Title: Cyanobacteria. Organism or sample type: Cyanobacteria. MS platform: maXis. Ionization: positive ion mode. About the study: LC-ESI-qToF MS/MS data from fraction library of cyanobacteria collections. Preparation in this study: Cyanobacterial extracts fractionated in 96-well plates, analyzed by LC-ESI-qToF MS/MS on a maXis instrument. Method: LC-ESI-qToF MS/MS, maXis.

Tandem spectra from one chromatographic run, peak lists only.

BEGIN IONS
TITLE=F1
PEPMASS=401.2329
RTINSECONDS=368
186.0857 9
239.1016 6
257.1110 6
261.0738 6
275.1969 6
297.0587 8
301.1028 6
358.2234 9
360.2339 6
398.2568 6
399.2371 16
399.2699 14
399.3055 19
401.2281 100
END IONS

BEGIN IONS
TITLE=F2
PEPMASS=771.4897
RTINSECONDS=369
226.9494 8
301.0959 8
309.1228 7
334.1971 9
359.2034 10
362.3043 11
363.2521 16
373.1033 9
434.2808 9
486.1424 10
544.9570 8
591.8801 8
620.2272 9
771.4835 100
END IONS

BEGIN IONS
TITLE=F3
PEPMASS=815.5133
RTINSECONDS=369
119.0872 9
158.9615 9
226.9524 8
285.1371 8
346.2486 9
362.3163 10
444.1493 10
446.9724 9
568.7624 8
719.4011 8
728.6872 8
771.0348 12
812.5745 10
815.5118 100
END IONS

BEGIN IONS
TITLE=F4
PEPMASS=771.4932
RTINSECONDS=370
150.0979 9
172.9863 9
315.1461 10
357.1583 9
363.2586 10
397.2434 9
418.8711 9
440.8588 10
481.9624 10
487.2506 11
513.1183 10
593.3871 9
647.2715 14
771.4867 100
END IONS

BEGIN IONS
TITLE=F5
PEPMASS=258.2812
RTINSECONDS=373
133.1091 11
147.1160 8
168.0948 9
179.0378 6
187.0670 7
189.1708 7
193.1976 6
208.1718 6
239.0917 13
240.2654 7
242.2160 7
256.2985 26
256.7487 7
258.2804 100
END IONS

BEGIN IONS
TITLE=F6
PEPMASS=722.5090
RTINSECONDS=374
226.9525 27
227.9490 24
231.1423 17
232.1085 21
247.2080 31
258.1205 21
295.1978 23
307.1595 17
371.2275 17
393.0735 17
411.1999 23
557.1463 21
705.4817 27
722.5018 100
END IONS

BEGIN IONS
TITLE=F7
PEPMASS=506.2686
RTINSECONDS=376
123.0795 1
136.1109 1
164.1072 3
165.1106 1
166.0870 1
174.0889 1
192.1021 4
193.1045 1
292.2220 1
398.2630 1
434.2427 1
448.2981 1
470.2908 1
506.2669 100
END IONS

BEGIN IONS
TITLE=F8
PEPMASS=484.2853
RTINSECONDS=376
109.0669 8
123.0788 9
146.0977 7
161.0623 8
171.0205 9
179.0727 9
197.0388 8
215.0462 11
238.2154 8
246.0907 14
452.2563 100
453.2579 45
454.2531 10
484.2810 33
END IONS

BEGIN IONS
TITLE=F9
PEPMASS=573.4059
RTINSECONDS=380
133.0875 44
163.0756 43
177.1118 47
209.1151 47
217.0196 45
265.1709 50
304.2507 42
309.1897 43
335.2595 98
354.2084 45
412.2866 48
431.2300 41
506.2607 100
525.0305 49
END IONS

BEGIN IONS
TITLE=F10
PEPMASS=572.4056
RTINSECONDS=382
131.0702 5
133.0876 7
145.1195 6
170.0152 5
273.2281 5
276.1523 5
291.2392 5
332.2321 7
403.2482 5
506.2624 8
507.2704 9
569.3207 8
570.3223 6
572.4048 100
END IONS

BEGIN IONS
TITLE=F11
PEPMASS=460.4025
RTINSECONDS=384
108.0800 24
141.0510 24
149.9835 25
169.9504 26
190.9307 32
206.9981 27
244.9763 24
315.1794 50
377.2054 30
378.8887 29
419.1894 51
420.1842 33
457.3031 38
460.3989 100
END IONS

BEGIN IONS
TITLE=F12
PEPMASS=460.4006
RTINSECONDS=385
205.0483 12
209.1123 13
229.0926 14
245.1587 13
262.2557 13
313.2685 26
315.1768 17
316.1932 15
335.1809 13
337.1683 13
403.1684 17
414.1842 13
440.1618 14
460.4001 100
END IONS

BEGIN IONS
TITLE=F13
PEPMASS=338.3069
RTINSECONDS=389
109.1014 6
113.0968 6
205.2020 6
207.0999 48
208.1055 6
218.9440 6
222.1835 9
226.2157 23
258.3060 6
261.2224 9
313.1742 7
319.2234 9
320.1155 6
338.3046 100
END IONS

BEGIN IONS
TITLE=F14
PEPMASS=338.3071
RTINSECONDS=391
150.0929 4
207.0943 6
224.2016 5
225.2065 9
226.2137 9
235.1143 4
236.1280 4
240.1981 11
251.2052 5
256.2308 4
275.1968 4
322.2946 4
336.1780 4
338.3049 100
END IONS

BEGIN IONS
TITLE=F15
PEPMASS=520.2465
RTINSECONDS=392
145.1073 4
169.1260 4
199.0956 4
246.9440 4
289.1808 4
326.1795 5
346.1930 4
385.0689 4
439.0177 4
498.5041 5
502.0207 5
502.9799 4
517.3682 6
520.2425 100
END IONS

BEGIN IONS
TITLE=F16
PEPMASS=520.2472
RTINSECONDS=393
158.9666 2
162.1466 3
235.1262 2
263.0263 3
295.1684 3
316.2283 3
389.8015 2
430.9075 2
453.1560 4
472.2424 3
479.1354 3
517.2013 4
517.3604 7
520.2435 100
END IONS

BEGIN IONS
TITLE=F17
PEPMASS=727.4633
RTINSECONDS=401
226.9534 12
237.2120 11
263.0908 12
311.1207 13
422.1401 11
441.2976 11
445.3078 10
611.9135 10
642.9745 11
659.7874 10
678.3611 10
681.9841 10
723.3798 15
727.4605 100
END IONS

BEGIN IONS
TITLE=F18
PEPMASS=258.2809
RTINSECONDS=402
111.1177 8
133.0508 8
137.0940 8
161.9415 7
166.1654 7
181.0999 8
189.1693 8
198.9302 7
216.1058 7
238.0714 8
241.1521 8
247.1102 10
256.2644 14
258.2799 100
END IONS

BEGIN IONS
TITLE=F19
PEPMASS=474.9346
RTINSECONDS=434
132.9759 28
134.9751 13
183.9979 43
201.9960 33
219.9796 16
255.9520 94
256.9533 23
257.9499 100
259.9444 13
286.9943 28
288.9915 26
472.9374 47
473.3468 21
474.9316 76
END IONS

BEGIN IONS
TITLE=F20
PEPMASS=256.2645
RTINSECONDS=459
95.0862 4
160.1458 3
177.1047 4
187.0647 4
187.1524 3
199.1718 4
203.1348 4
208.9771 3
213.9200 4
223.1104 5
224.2087 4
232.7854 4
236.1040 4
256.2639 100
END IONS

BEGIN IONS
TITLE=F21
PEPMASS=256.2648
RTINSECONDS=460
48.0157 3
95.0840 5
102.0903 3
123.0785 4
128.0705 3
135.1217 3
147.1185 3
171.0858 3
183.0977 3
195.9126 3
235.1138 4
240.1174 3
252.9473 3
256.2636 100
END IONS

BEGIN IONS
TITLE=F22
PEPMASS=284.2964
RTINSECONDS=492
111.0421 3
111.1176 3
119.0851 3
163.1466 3
186.9038 5
188.1739 4
189.8512 3
227.1983 4
228.2306 12
229.2340 5
241.2321 3
264.1474 5
268.3008 3
284.2936 100
END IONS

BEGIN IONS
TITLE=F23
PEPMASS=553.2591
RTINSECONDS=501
108.0860 3
217.7471 3
252.2105 3
256.1323 3
329.8273 4
406.1826 5
418.8954 4
419.1782 3
440.9757 3
447.2124 4
536.9034 4
550.3226 4
551.3574 13
553.2568 100
END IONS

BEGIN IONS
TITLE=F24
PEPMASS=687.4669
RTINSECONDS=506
165.0870 5
218.9264 5
288.9316 5
294.9633 5
347.2527 5
355.2273 100
356.2310 22
357.2172 10
358.2425 6
474.2344 6
511.8749 5
667.9514 5
683.4144 7
685.5153 11
END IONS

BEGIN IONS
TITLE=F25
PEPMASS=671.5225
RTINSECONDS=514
129.9855 6
188.0704 8
293.2534 6
347.2549 100
347.3163 7
347.3560 7
348.2549 30
349.2626 10
354.8679 6
400.2364 7
490.8380 6
531.4894 8
589.4913 7
668.4123 7
END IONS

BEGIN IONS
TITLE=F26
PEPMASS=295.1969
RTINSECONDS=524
91.9795 8
107.0849 8
117.0900 8
131.1065 7
137.1335 8
158.9691 7
160.1324 23
165.1688 10
199.0536 7
225.1064 9
242.2515 9
247.1444 8
257.2476 100
293.2450 25
END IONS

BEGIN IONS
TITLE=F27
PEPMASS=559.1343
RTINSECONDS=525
207.0308 10
254.1932 10
295.2027 10
301.2109 51
302.2110 25
303.2154 10
345.6826 14
374.1039 15
492.2765 10
523.3945 10
529.8204 10
556.2966 13
557.3826 14
559.1309 100
END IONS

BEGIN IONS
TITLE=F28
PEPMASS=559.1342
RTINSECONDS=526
133.0874 9
226.9515 15
264.2658 8
288.9255 14
297.2370 10
303.1404 8
340.9435 9
424.9001 9
445.1145 8
454.2050 10
488.3448 8
491.2872 8
557.0238 9
559.1290 100
END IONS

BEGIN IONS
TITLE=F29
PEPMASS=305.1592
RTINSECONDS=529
168.9553 89
192.9406 85
196.9783 79
200.8603 75
228.1053 77
239.1009 77
255.1713 77
257.2515 100
303.1044 66
303.1736 85
END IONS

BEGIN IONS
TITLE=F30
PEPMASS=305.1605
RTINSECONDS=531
149.0171 7
149.0414 5
184.9742 4
218.8703 5
242.8794 5
244.1310 5
275.1903 8
288.1461 7
299.8884 6
303.1002 10
303.1460 11
303.1819 6
305.1560 100
END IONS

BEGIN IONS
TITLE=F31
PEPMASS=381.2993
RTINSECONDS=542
109.1019 23
127.1132 9
226.9406 7
235.1567 9
252.8748 7
306.2708 7
315.2298 9
315.8568 8
337.7140 8
358.8304 9
365.3404 11
377.7039 7
379.3441 9
381.2997 100
END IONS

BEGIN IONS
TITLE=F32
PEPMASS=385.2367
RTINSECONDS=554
177.1098 6
220.9275 6
249.9211 7
287.1303 6
315.2133 7
327.2373 6
328.1524 7
343.8199 6
368.3708 8
382.4592 11
383.2756 7
383.3128 16
383.4267 6
385.2325 100
END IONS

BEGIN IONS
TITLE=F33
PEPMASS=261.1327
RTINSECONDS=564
77.9377 3
116.9963 4
184.0281 5
199.1349 3
201.0042 4
239.9942 3
259.0784 13
259.1671 4
259.2216 5
259.2921 10
261.1316 100
END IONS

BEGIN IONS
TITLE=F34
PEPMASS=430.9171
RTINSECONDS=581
137.0681 10
151.0405 8
158.9642 17
195.0611 8
209.1694 8
226.9523 100
244.0905 8
279.6954 9
294.9459 8
381.8963 8
413.2604 11
429.1776 18
429.2841 11
429.3204 23
END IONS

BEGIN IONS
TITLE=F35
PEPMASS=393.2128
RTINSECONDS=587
133.0990 8
135.1180 6
186.8905 6
223.1311 6
238.9258 6
263.0911 7
282.3282 7
322.8636 6
346.7862 6
353.0594 8
381.2166 8
391.2097 6
391.3436 6
393.2080 100
END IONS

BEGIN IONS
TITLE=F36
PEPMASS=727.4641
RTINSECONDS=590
158.9645 10
226.9532 13
241.2232 8
282.8501 8
311.2299 8
352.2845 8
399.2695 8
401.9503 9
424.8847 11
592.8107 9
616.9116 9
649.4157 9
711.4703 9
727.4606 100
END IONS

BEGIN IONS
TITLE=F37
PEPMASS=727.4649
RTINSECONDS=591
140.0624 12
141.1219 11
226.9562 41
249.0223 11
305.7279 12
393.7332 12
592.8142 15
593.9745 12
605.4280 11
663.3562 12
722.1914 12
724.5039 11
725.6226 13
727.4619 100
END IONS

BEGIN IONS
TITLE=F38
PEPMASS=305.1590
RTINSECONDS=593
129.9879 4
149.0202 4
231.0760 4
238.9125 4
280.1822 5
287.1981 4
303.1048 8
303.1414 12
305.1574 100
END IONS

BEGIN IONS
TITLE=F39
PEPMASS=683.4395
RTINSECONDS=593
158.9643 10
192.0434 13
192.9326 8
197.0428 11
221.1201 9
226.9485 16
328.1745 9
417.1708 9
465.3611 10
482.3127 8
549.2968 10
613.3334 12
681.8137 10
683.4384 100
END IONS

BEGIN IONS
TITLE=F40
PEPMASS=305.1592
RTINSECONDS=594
158.9617 3
200.8549 3
237.1601 3
238.9012 3
273.1179 3
285.2517 4
299.8819 3
302.9849 3
303.1099 13
303.1392 6
303.1880 4
305.1571 100
END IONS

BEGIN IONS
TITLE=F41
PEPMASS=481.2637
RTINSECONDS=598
122.0970 4
202.0783 5
226.9500 6
256.3081 4
370.0045 4
395.1684 5
406.7292 7
412.2386 5
419.2998 4
434.6843 4
441.3002 5
478.2480 5
479.3553 6
481.2609 100
END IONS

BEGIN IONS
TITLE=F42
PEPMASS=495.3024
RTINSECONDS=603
158.9641 2
166.0885 1
226.9516 8
261.0516 1
272.9503 1
294.9327 1
362.9257 2
382.7960 1
430.9284 2
463.2852 2
464.2882 1
471.7973 1
493.7954 1
495.3000 100
END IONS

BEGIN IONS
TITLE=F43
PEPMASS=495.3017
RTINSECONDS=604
158.9625 4
210.1202 3
224.8761 3
226.9515 20
294.9380 5
327.1972 3
351.2024 3
362.9243 4
408.7894 3
430.9233 3
492.5542 3
493.2801 4
493.3149 3
495.2986 100
END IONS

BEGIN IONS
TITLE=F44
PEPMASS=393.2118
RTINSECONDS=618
185.8907 7
213.8124 10
226.9571 10
243.9450 6
331.1414 7
372.2588 8
391.1566 8
391.1918 7
391.2757 5
393.2106 100
END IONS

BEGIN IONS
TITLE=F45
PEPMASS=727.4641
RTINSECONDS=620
155.0713 10
158.9668 10
185.2074 9
226.9476 16
252.8780 24
320.8570 14
456.8510 11
519.8356 10
524.8215 11
592.8051 14
657.3787 10
685.4340 13
707.4390 11
727.4613 100
END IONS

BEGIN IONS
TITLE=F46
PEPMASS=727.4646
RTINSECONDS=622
90.9783 8
186.1294 9
226.9493 19
252.8876 7
277.1852 8
320.8595 11
456.8403 10
469.3019 7
654.7164 8
657.3646 10
718.6710 8
725.5149 14
725.6635 10
727.4608 100
END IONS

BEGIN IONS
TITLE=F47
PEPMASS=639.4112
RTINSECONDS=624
150.1273 7
158.9717 9
160.9679 9
173.1069 7
214.9341 7
231.0814 8
265.9590 12
352.8836 7
430.9051 8
488.8734 9
501.8965 7
569.3146 7
570.3078 13
639.4072 100
END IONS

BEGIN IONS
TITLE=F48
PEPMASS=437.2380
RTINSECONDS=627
125.1307 7
141.1670 9
231.0944 7
252.8784 11
275.1151 8
313.1256 7
321.8635 7
327.8396 7
349.1813 7
395.2714 7
412.1586 9
433.1670 7
435.3593 8
437.2371 100
END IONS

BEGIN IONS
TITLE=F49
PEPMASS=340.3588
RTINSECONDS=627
204.9915 7
271.1254 5
272.9670 6
338.3501 8
340.3582 100
END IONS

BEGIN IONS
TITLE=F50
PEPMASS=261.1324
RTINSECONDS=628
70.9726 4
135.9477 6
137.1070 4
171.0654 4
173.1097 5
256.1201 4
259.0749 5
259.1174 13
259.1742 4
259.2944 4
261.1320 100
END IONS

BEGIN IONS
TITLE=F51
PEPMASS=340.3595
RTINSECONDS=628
160.1409 6
163.1012 7
275.0491 4
340.3575 100
END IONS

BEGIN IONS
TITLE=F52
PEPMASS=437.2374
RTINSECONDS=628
129.9903 6
184.8839 5
227.9465 7
243.1252 7
252.8797 7
300.1375 6
301.1693 7
303.1724 8
320.8646 7
321.8837 7
362.3382 7
371.8214 7
435.3070 5
437.2362 100
END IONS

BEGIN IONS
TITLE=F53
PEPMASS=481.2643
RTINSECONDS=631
161.0995 4
167.0700 5
175.9626 5
284.8054 5
301.9194 5
333.7253 6
368.0930 4
411.2164 5
441.2975 75
442.2996 14
443.3289 8
447.2978 5
479.3521 5
481.2645 100
END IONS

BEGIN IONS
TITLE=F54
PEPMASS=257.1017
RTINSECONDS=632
110.0983 5
120.9975 7
133.0784 5
133.0967 8
163.1468 6
165.1612 5
173.1069 7
195.1781 5
209.9015 5
210.1294 6
255.1143 9
255.1882 5
255.2132 5
257.0984 100
END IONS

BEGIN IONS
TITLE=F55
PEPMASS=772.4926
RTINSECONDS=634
158.9656 39
226.9511 100
227.9538 15
268.9435 13
354.3767 15
362.9295 16
388.2391 13
430.9100 24
441.2995 18
498.9055 26
498.9800 15
566.8889 25
635.4272 15
772.4943 41
END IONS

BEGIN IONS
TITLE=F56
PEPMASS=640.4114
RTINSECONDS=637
158.9654 42
200.9764 39
225.0770 44
239.9639 38
265.9748 57
300.9793 34
303.8901 33
391.1913 42
437.1360 36
595.6207 33
637.3643 45
638.5427 34
638.6865 41
640.4165 100
END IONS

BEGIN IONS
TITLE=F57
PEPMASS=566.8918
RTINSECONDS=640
102.0903 17
158.9642 59
226.9512 90
227.9520 13
282.3265 15
294.9382 32
362.9258 100
430.9151 30
442.2849 14
469.2195 13
521.5789 17
552.4770 14
565.3300 29
565.3798 41
END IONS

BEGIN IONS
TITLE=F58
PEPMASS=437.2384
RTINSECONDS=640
109.0565 8
118.0773 11
162.9992 10
165.0127 8
184.8897 19
210.2504 9
217.1014 10
241.1734 10
261.0899 9
320.8669 9
330.9995 8
376.2507 11
435.1409 11
437.2345 100
END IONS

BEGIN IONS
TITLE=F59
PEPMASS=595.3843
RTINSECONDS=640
170.1058 9
173.0791 13
184.8874 15
184.9229 8
226.9499 10
303.0642 8
415.2658 8
456.8298 12
509.2664 16
525.2805 11
526.2981 9
563.3408 10
593.3610 14
595.3802 100
END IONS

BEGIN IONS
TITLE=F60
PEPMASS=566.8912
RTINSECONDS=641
158.9618 43
184.8890 24
192.0237 13
209.1119 12
226.9529 100
256.2691 12
294.9367 17
362.9292 40
430.9149 35
452.2643 14
499.8958 13
564.6103 14
565.3263 18
565.3635 16
END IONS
